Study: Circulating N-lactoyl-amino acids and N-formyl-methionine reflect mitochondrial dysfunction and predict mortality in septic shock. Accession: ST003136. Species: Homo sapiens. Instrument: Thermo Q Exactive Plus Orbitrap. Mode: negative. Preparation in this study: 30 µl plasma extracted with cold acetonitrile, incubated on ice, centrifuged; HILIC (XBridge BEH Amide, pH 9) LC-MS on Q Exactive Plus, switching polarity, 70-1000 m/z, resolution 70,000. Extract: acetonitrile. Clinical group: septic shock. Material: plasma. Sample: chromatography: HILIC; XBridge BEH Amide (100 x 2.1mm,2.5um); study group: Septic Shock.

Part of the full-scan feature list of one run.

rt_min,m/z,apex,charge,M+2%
14.29,173.957,7.2e5,-,-
14.29,142.041,8.0e4,-,-
14.29,156.057,4.6e4,-,-
14.29,292.192,4.3e4,-,-
14.29,117.046,4.1e4,-,-
14.32,134.047,7.3e4,-,-
14.32,172.952,5.7e4,-,-
14.32,305.927,3.4e4,-,-
14.38,227.005,6.6e5,-,-
14.38,174.955,5.5e5,-,-
14.38,292.946,2.6e5,-,-
14.38,304.928,1.7e5,-,-
14.38,233.924,1.4e5,-,-
14.38,244.961,1.4e5,-,-
14.38,233.978,1.1e5,-,-
14.38,391.289,9.0e4,1,-
14.38,234.922,9.0e4,-,-
14.38,252.979,5.0e4,-,-
14.38,214.969,4.0e4,-,-
14.40,99.007,4.9e5,-,-
14.42,285.990,9.9e4,-,-
14.42,229.002,4.9e4,-,-
14.45,262.955,7.1e4,-,-
14.45,228.005,6.1e4,-,-
14.45,312.899,5.6e4,-,-
14.45,328.984,4.8e4,-,-
14.47,181.010,4.2e5,-,-
14.47,246.981,1.7e5,-,-
14.47,167.983,1.2e5,-,-
14.47,329.031,6.7e4,-,-
14.47,336.964,6.4e4,-,-
14.47,351.012,3.4e4,-,-
14.49,286.974,4.6e4,-,-
14.49,196.984,3.9e4,-,-
14.49,302.948,3.4e4,-,-
14.49,189.089,3.3e4,-,-
14.51,136.936,3.5e4,-,-
14.53,358.946,3.5e4,-,-
14.55,330.990,4.0e4,-,-
14.62,167.021,8.3e4,-,-
14.66,276.943,5.6e4,-,-
14.66,178.984,4.0e4,-,-
14.71,293.891,6.1e4,-,-
14.71,294.888,4.0e4,-,-
14.73,248.987,1.0e5,-,-
14.73,374.328,9.3e4,1,-
14.73,198.991,7.9e4,-,-
14.73,172.966,5.5e4,-,-
14.73,184.994,5.4e4,-,-
14.73,381.977,4.8e4,-,-
14.75,313.053,9.3e4,1,-
14.75,257.016,7.3e4,-,-
14.75,156.944,7.2e4,-,-
14.75,314.929,6.2e4,-,-
14.75,291.084,3.9e4,-,-
14.75,376.307,3.3e4,-,-
14.77,196.903,9.6e4,-,-
14.77,350.861,5.3e4,-,-
14.77,287.912,3.9e4,-,-
14.81,173.957,8.0e5,1,-
14.81,310.902,4.2e5,-,-
14.81,292.892,2.9e5,-,-
14.81,311.902,9.3e4,-,-
14.81,348.935,7.4e4,1,-
14.81,338.895,6.6e4,-,-
14.81,474.843,5.2e4,-,-
14.81,414.876,5.1e4,-,-
14.81,315.849,3.5e4,-,-
14.81,255.960,3.5e4,-,-
14.81,234.914,2.8e4,-,-
14.84,164.012,3.3e4,-,-
14.84,156.895,2.9e4,-,-
14.84,257.961,2.8e4,-,-
14.86,237.871,1.2e5,-,-
14.86,242.873,7.4e4,-,-
14.86,236.871,7.3e4,-,-
14.86,318.848,4.1e4,-,-
14.86,316.848,3.2e4,-,-
14.88,172.964,4.7e4,-,-
14.88,160.893,3.7e4,-,-
14.90,254.961,3.1e5,-,-
14.90,286.912,2.4e5,-,-
14.90,197.994,1.1e5,1,-
14.90,268.998,3.0e4,-,-
14.90,212.929,2.9e4,-,-
14.92,336.899,5.0e5,1,-
14.92,210.932,4.5e5,-,-
14.92,256.961,1.6e5,-,-
14.92,209.934,1.3e5,-,-
14.92,155.947,1.1e5,1,-
14.92,74.025,7.4e4,-,-
14.92,396.865,6.5e4,-,-
14.92,334.939,6.2e4,-,-
14.92,270.935,5.0e4,-,-
14.92,417.906,4.0e4,-,-
14.94,418.902,1.4e5,-,-
14.94,360.935,5.5e4,-,-
14.94,172.952,4.9e4,-,-
14.97,173.958,7.4e5,-,-
14.97,211.931,4.6e4,-,-
14.97,175.954,3.7e4,-,-
15.01,270.943,4.9e4,-,-
15.01,419.902,3.3e4,-,-
15.01,434.875,3.3e4,-,-
15.03,210.922,3.1e4,-,-
15.05,440.885,3.7e4,-,-
15.29,74.025,6.4e4,-,-
